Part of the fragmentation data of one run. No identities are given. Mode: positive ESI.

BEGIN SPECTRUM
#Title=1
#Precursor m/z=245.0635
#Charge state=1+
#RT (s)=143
[245.062,999]  [215.053,130]  [81.070,91]  [133.101,55]  [121.102,50]  [141.909,50]
[157.099,50]  [111.081,50]  [97.065,47]
END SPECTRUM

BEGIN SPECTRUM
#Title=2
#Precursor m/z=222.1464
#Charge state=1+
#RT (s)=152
[222.146,999]  [205.043,69]  [162.100,69]  [188.052,62]
END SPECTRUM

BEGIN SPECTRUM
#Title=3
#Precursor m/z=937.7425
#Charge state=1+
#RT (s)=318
[937.742,999]  [81.070,115]  [67.055,87]  [93.070,67]  [95.086,59]  [71.086,58]
[109.102,51]  [69.070,50]  [193.123,44]  [97.102,44]
END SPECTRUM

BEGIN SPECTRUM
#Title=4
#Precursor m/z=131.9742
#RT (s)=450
[122.019,999]  [99.004,617]  [97.008,113]  [90.904,110]  [86.097,69]  [87.045,49]
[104.009,40]  [78.998,35]  [80.993,30]  [113.964,26]
END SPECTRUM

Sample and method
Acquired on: Q Exactive Plus
This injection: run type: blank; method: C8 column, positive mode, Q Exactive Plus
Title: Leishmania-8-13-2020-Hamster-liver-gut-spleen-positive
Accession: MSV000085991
